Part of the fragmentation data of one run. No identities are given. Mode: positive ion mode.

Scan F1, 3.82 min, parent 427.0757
```
[108.9594, 7%];
[140.0530, 100%];
[141.0563, 7%];
[172.9492, 7%];
[183.0590, 13%];
[271.0038, 9%];
[391.1002, 13%];
[393.0959, 8%];
[409.0539, 7%];
[427.0768, 59%]
```

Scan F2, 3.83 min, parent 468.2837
```
[205.1335, 41%];
[219.1489, 23%];
[270.1564, 15%];
[311.1625, 14%];
[341.2596, 100%];
[353.2586, 18%];
[383.2739, 23%];
[425.2809, 18%];
[442.3056, 67%];
[443.3030, 17%]
```

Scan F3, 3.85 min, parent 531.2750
```
[117.0708, 4%];
[119.0861, 100%];
[120.0895, 5%];
[133.0647, 17%];
[135.0809, 4%];
[235.1497, 5%];
[263.1296, 11%];
[397.2027, 8%];
[451.0575, 7%];
[531.2747, 15%]
```

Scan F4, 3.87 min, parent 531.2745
```
[119.0854, 100%];
[120.0891, 8%];
[133.0651, 26%];
[135.0788, 8%];
[243.1052, 8%];
[263.1299, 13%];
[411.1744, 6%];
[413.0905, 7%];
[451.0578, 6%];
[531.2724, 19%]
```

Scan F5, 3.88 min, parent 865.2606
```
[437.1942, 100%];
[438.1970, 24%];
[439.2001, 5%];
[448.2477, 3%];
[452.2770, 7%];
[453.1672, 12%];
[453.2782, 2%];
[454.1692, 3%]
```

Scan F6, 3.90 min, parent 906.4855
```
[140.0549, 4%];
[415.2087, 3%];
[437.1935, 100%];
[438.1962, 23%];
[439.2025, 8%];
[474.2654, 4%];
[490.2718, 3%];
[492.2842, 39%];
[493.2834, 15%];
[494.2839, 4%]
```

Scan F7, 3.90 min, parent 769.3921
```
[296.1706, 3%];
[297.1443, 4%];
[355.1855, 21%];
[356.1876, 6%];
[357.1966, 4%];
[415.2094, 3%];
[437.1928, 100%];
[438.1977, 23%];
[439.1956, 4%];
[767.3611, 3%]
```

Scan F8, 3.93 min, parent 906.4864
```
[140.0525, 6%];
[437.1937, 100%];
[438.1982, 29%];
[452.2815, 4%];
[470.2922, 8%];
[491.2565, 5%];
[492.2822, 53%];
[493.2880, 6%];
[494.2821, 9%];
[495.2769, 5%]
```

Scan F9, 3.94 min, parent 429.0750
```
[119.0858, 6%];
[140.0535, 100%];
[141.0562, 7%];
[172.9504, 9%];
[271.0047, 9%];
[273.0028, 8%];
[391.0997, 9%];
[393.0957, 10%];
[427.0776, 50%];
[429.0746, 70%]
```

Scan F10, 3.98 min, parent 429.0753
```
[119.0874, 6%];
[140.0533, 100%];
[141.0550, 7%];
[271.0042, 8%];
[272.9999, 13%];
[391.1011, 14%];
[393.0984, 10%];
[394.1039, 6%];
[427.0771, 49%];
[429.0753, 77%]
```

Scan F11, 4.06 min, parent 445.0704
```
[124.9732, 100%];
[125.9758, 17%];
[126.9701, 77%];
[140.0529, 64%];
[188.9462, 22%];
[190.9415, 78%];
[259.0034, 21%];
[442.0769, 22%];
[443.0715, 98%];
[445.0673, 32%]
```

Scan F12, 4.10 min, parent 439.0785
```
[122.9769, 100%];
[124.9737, 57%];
[140.0531, 55%];
[150.9707, 8%];
[186.9475, 37%];
[188.9458, 24%];
[255.0112, 10%];
[257.0085, 6%];
[437.1897, 6%];
[439.0778, 47%]
```

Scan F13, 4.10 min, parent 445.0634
```
[124.9732, 48%];
[126.9701, 33%];
[140.0531, 100%];
[141.0560, 17%];
[142.0484, 19%];
[188.9445, 20%];
[190.9434, 47%];
[442.0771, 16%];
[443.0650, 42%];
[445.0633, 23%]
```

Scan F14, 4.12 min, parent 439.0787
```
[122.9768, 100%];
[124.9737, 50%];
[140.0524, 84%];
[150.9714, 9%];
[186.9479, 43%];
[188.9446, 19%];
[257.0067, 19%];
[405.1161, 11%];
[437.1918, 24%];
[439.0765, 56%]
```

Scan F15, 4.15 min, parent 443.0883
```
[122.9765, 21%];
[124.9735, 39%];
[140.0535, 100%];
[188.9449, 33%];
[190.9432, 9%];
[287.0243, 10%];
[405.1118, 15%];
[407.1158, 14%];
[441.0860, 40%];
[443.0918, 61%]
```

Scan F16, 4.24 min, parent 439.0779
```
[122.9764, 52%];
[124.9724, 32%];
[140.0528, 100%];
[141.0549, 11%];
[157.0791, 14%];
[183.0598, 13%];
[186.9485, 25%];
[188.9454, 24%];
[386.2139, 11%];
[439.0811, 38%]
```

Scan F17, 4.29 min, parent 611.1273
```
[140.0528, 100%];
[153.0491, 19%];
[252.9940, 11%];
[254.9929, 15%];
[270.0015, 10%];
[409.0630, 11%];
[411.0614, 9%];
[591.1202, 9%];
[609.1296, 51%];
[611.1250, 51%]
```

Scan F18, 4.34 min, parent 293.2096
```
[137.0592, 19%];
[151.0770, 8%];
[163.1503, 6%];
[231.1379, 13%];
[251.2115, 13%];
[259.2021, 10%];
[277.1814, 8%];
[291.1450, 8%];
[291.1944, 7%];
[293.2085, 100%]
```

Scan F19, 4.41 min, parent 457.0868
```
[109.0650, 27%];
[140.0527, 31%];
[299.0188, 100%];
[300.0229, 20%];
[301.0172, 47%];
[302.0161, 13%];
[408.3054, 11%];
[426.3094, 10%];
[455.0904, 61%];
[457.0866, 49%]
```

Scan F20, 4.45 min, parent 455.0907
```
[109.0648, 62%];
[140.0526, 32%];
[297.0217, 79%];
[299.0185, 100%];
[300.0194, 19%];
[301.0145, 26%];
[353.2592, 15%];
[426.3113, 16%];
[453.0938, 57%];
[455.0901, 87%]
```

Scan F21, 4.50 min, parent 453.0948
```
[109.0648, 25%];
[140.0522, 32%];
[297.0195, 72%];
[299.0186, 54%];
[353.2593, 75%];
[408.3019, 32%];
[426.3124, 100%];
[427.3131, 23%];
[436.2947, 23%];
[453.0932, 62%]
```

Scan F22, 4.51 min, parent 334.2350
```
[91.0548, 4%];
[149.0576, 15%];
[165.0909, 4%];
[206.1146, 7%];
[230.0808, 5%];
[256.1678, 100%];
[257.1684, 18%];
[258.1807, 6%];
[274.1820, 11%];
[319.2278, 19%]
```

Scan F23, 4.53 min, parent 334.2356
```
[129.0700, 8%];
[157.1029, 5%];
[206.1136, 12%];
[256.1675, 100%];
[256.2151, 6%];
[257.1713, 15%];
[257.9754, 6%];
[274.1791, 12%];
[291.2324, 9%];
[319.2267, 9%]
```

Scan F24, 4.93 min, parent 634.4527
```
[111.0436, 4%];
[151.0753, 68%];
[152.0791, 7%];
[264.1604, 100%];
[265.1627, 14%];
[266.1650, 2%];
[377.2448, 12%];
[378.2468, 3%];
[504.3409, 4%];
[505.3447, 4%]
```

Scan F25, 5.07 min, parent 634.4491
```
[111.0430, 18%];
[151.0755, 82%];
[152.0786, 13%];
[210.1481, 5%];
[236.1637, 7%];
[264.1593, 100%];
[265.1630, 15%];
[377.2423, 16%];
[379.2489, 5%];
[505.3426, 5%]
```

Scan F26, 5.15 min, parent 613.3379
```
[140.0548, 7%];
[383.1970, 5%];
[411.0449, 3%];
[497.2644, 4%];
[613.3387, 100%]
```

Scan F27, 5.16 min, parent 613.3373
```
[109.1009, 3%];
[127.0794, 4%];
[140.0534, 5%];
[367.1925, 3%];
[383.2036, 3%];
[455.0441, 4%];
[490.2634, 3%];
[497.2696, 5%];
[613.3375, 100%]
```

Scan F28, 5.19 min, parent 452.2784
```
[185.0673, 8%];
[234.1085, 9%];
[299.2036, 9%];
[353.2565, 17%];
[408.2976, 19%];
[434.2667, 10%];
[435.2733, 9%];
[436.2936, 17%];
[450.2563, 9%];
[452.2787, 100%]
```

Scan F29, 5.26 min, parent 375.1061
```
[105.0688, 9%];
[119.0846, 26%];
[140.0529, 24%];
[147.0805, 34%];
[148.0836, 9%];
[155.0635, 28%];
[171.1146, 12%];
[219.0342, 100%];
[221.0300, 47%];
[375.1050, 33%]
```

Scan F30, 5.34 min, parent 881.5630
```
[179.0914, 36%];
[180.0948, 5%];
[208.0932, 7%];
[234.1107, 25%];
[235.1142, 6%];
[434.2675, 8%];
[450.2603, 5%];
[452.2784, 100%];
[453.2814, 30%];
[454.2872, 7%]
```

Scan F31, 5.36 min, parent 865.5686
```
[179.0914, 22%];
[208.0947, 7%];
[234.1104, 31%];
[434.2651, 12%];
[436.2811, 85%];
[437.2855, 21%];
[438.2919, 5%];
[452.2774, 100%];
[453.2795, 28%];
[454.2845, 7%]
```

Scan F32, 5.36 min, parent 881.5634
```
[179.0916, 26%];
[208.0924, 4%];
[234.1105, 43%];
[235.1134, 5%];
[344.2212, 4%];
[434.2682, 5%];
[435.2693, 3%];
[452.2778, 100%];
[453.2805, 25%];
[454.2852, 6%]
```

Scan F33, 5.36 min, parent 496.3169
```
[215.1215, 10%];
[229.0938, 16%];
[259.1013, 9%];
[275.1248, 12%];
[323.2097, 10%];
[468.3225, 100%];
[469.3226, 35%];
[493.3137, 10%];
[494.2913, 14%];
[496.3122, 19%]
```

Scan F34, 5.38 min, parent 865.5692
```
[179.0907, 21%];
[194.0780, 7%];
[208.0947, 5%];
[234.1098, 55%];
[434.2661, 8%];
[436.2821, 59%];
[437.2839, 18%];
[452.2774, 100%];
[453.2804, 25%];
[454.2827, 6%]
```

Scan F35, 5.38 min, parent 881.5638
```
[166.0816, 3%];
[179.0915, 16%];
[194.0792, 4%];
[234.1102, 44%];
[235.1135, 9%];
[434.2667, 7%];
[435.2725, 3%];
[452.2770, 100%];
[453.2798, 30%];
[454.2820, 8%]
```

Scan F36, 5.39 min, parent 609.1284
```
[140.0531, 100%];
[153.0460, 41%];
[181.0414, 47%];
[189.0237, 32%];
[191.0197, 17%];
[252.9939, 58%];
[254.9916, 32%];
[409.0655, 64%];
[411.0632, 62%];
[609.1286, 74%]
```

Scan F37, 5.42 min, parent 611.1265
```
[140.0530, 97%];
[153.0467, 42%];
[181.0414, 37%];
[189.0235, 25%];
[252.9947, 44%];
[254.9913, 51%];
[409.0671, 57%];
[411.0645, 45%];
[609.1298, 62%];
[611.1246, 100%]
```

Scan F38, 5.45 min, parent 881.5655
```
[179.0916, 4%];
[208.0955, 4%];
[234.1111, 54%];
[235.1138, 5%];
[434.2659, 7%];
[435.2691, 2%];
[452.2795, 100%];
[453.2815, 29%];
[454.2842, 4%]
```

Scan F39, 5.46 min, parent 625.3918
```
[140.0552, 7%];
[166.0697, 5%];
[287.1410, 5%];
[452.2760, 7%];
[622.0366, 12%];
[623.0286, 8%];
[623.2525, 5%];
[623.4410, 5%];
[625.3920, 100%]
```

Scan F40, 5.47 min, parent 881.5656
```
[194.0786, 3%];
[208.0947, 5%];
[234.1114, 67%];
[235.1138, 8%];
[420.2505, 3%];
[434.2674, 12%];
[435.2716, 3%];
[452.2792, 100%];
[453.2814, 31%];
[454.2841, 5%]
```

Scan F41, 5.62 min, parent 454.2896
```
[162.0876, 5%];
[179.0917, 100%];
[180.0945, 18%];
[208.0962, 6%];
[234.1094, 39%];
[235.1118, 6%];
[279.1681, 6%];
[434.2654, 14%];
[451.2948, 13%];
[452.2770, 55%]
```

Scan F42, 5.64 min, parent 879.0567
```
[179.0918, 41%];
[180.0951, 3%];
[279.1713, 4%];
[452.2784, 100%];
[453.2809, 17%]
```

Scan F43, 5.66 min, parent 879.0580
```
[179.0923, 33%];
[180.0956, 2%];
[279.1725, 3%];
[434.2660, 3%];
[452.2787, 100%];
[453.2812, 18%]
```

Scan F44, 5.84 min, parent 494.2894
```
[117.0690, 6%];
[127.0387, 13%];
[140.0773, 6%];
[155.0688, 14%];
[171.0649, 12%];
[199.0925, 9%];
[208.0937, 30%];
[232.0964, 10%];
[382.1888, 12%];
[494.2940, 100%]
```

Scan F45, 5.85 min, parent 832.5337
```
[249.1174, 3%];
[361.2353, 100%];
[362.2393, 22%];
[363.2375, 4%];
[401.2674, 3%];
[405.2628, 7%];
[407.2209, 4%];
[494.2831, 22%];
[495.2932, 5%];
[496.2867, 3%]
```

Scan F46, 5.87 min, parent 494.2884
```
[148.1219, 12%];
[155.0644, 13%];
[169.1043, 9%];
[208.0921, 28%];
[237.0963, 13%];
[381.1947, 9%];
[436.2812, 11%];
[477.1502, 11%];
[491.3285, 14%];
[494.2955, 100%]
```

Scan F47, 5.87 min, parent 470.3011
```
[117.0713, 15%];
[126.0937, 20%];
[154.0855, 100%];
[172.0978, 19%];
[214.1070, 18%];
[330.2632, 11%];
[359.2083, 11%];
[412.2793, 11%];
[442.3031, 53%];
[443.3081, 14%]
```

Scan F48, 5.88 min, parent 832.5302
```
[179.0913, 6%];
[361.2340, 100%];
[362.2366, 26%];
[363.2412, 8%];
[405.2550, 6%];
[406.2584, 7%];
[407.2127, 6%];
[452.2739, 7%];
[494.2865, 19%];
[495.2935, 5%]
```

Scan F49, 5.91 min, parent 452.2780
```
[179.0906, 64%];
[208.0898, 13%];
[234.1109, 81%];
[235.1127, 13%];
[279.1686, 11%];
[424.2955, 9%];
[434.2674, 19%];
[449.2872, 85%];
[450.2891, 64%];
[452.2781, 100%]
```

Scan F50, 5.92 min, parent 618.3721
```
[112.0754, 5%];
[134.0581, 11%];
[152.0682, 21%];
[167.0690, 6%];
[278.1350, 20%];
[291.1707, 10%];
[292.1715, 5%];
[363.2263, 7%];
[381.2367, 6%];
[618.3717, 100%]
```

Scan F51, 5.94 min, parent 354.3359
```
[105.0710, 6%];
[121.0630, 8%];
[147.0789, 5%];
[165.0890, 13%];
[227.1271, 100%];
[228.1311, 13%];
[354.3325, 11%]
```

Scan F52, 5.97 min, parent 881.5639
```
[179.0926, 31%];
[234.1081, 54%];
[279.1692, 5%];
[394.3325, 8%];
[420.2438, 6%];
[425.3008, 8%];
[434.2612, 9%];
[452.2764, 100%];
[453.2805, 25%];
[454.2877, 8%]
```

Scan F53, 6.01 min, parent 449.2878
```
[163.0952, 4%];
[171.0621, 5%];
[179.0913, 38%];
[227.1223, 5%];
[234.1074, 12%];
[279.1762, 6%];
[365.2609, 6%];
[424.2995, 5%];
[434.2651, 5%];
[449.2873, 100%]
```

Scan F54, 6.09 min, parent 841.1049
```
[263.1216, 7%];
[285.1035, 21%];
[395.0716, 35%];
[396.0745, 6%];
[397.0700, 21%];
[431.0490, 100%];
[432.0509, 22%];
[433.0462, 78%];
[434.0497, 15%];
[435.0428, 24%]
```

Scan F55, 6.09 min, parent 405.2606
```
[117.0701, 10%];
[122.9761, 11%];
[140.0531, 11%];
[145.0647, 5%];
[148.9916, 3%];
[153.0465, 25%];
[181.0415, 14%];
[189.0235, 14%];
[252.9952, 100%];
[405.2608, 6%]
```

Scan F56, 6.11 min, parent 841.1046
```
[285.1030, 27%];
[395.0720, 35%];
[396.0741, 8%];
[397.0688, 23%];
[431.0489, 100%];
[432.0517, 18%];
[433.0458, 97%];
[434.0490, 13%];
[435.0428, 23%];
[436.2795, 7%]
```

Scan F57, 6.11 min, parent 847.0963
```
[285.1019, 33%];
[395.0725, 23%];
[397.0698, 30%];
[431.0482, 22%];
[433.0450, 94%];
[434.0483, 33%];
[435.0426, 100%];
[436.0450, 25%];
[436.2818, 42%];
[437.0400, 27%]
```

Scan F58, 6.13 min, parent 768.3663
```
[197.0804, 16%];
[221.1169, 7%];
[274.1393, 8%];
[335.1489, 8%];
[355.2457, 7%];
[361.1848, 11%];
[361.2346, 100%];
[362.2376, 20%];
[506.2323, 17%];
[768.3650, 86%]
```

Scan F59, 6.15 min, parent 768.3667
```
[197.0801, 10%];
[315.1401, 9%];
[355.2462, 8%];
[361.2338, 45%];
[406.1820, 9%];
[506.2357, 14%];
[507.2344, 7%];
[697.3438, 8%];
[709.2894, 12%];
[768.3691, 100%]
```

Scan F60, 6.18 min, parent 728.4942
```
[239.1310, 5%];
[313.1713, 6%];
[317.2157, 6%];
[323.1986, 5%];
[341.2065, 5%];
[366.2372, 4%];
[433.0420, 5%];
[470.3387, 9%];
[471.3294, 5%];
[728.4946, 100%]
```

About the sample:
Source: Cyanobacteria
Acquired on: maXis
Data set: Cyanobacteria Plate 32 33 34
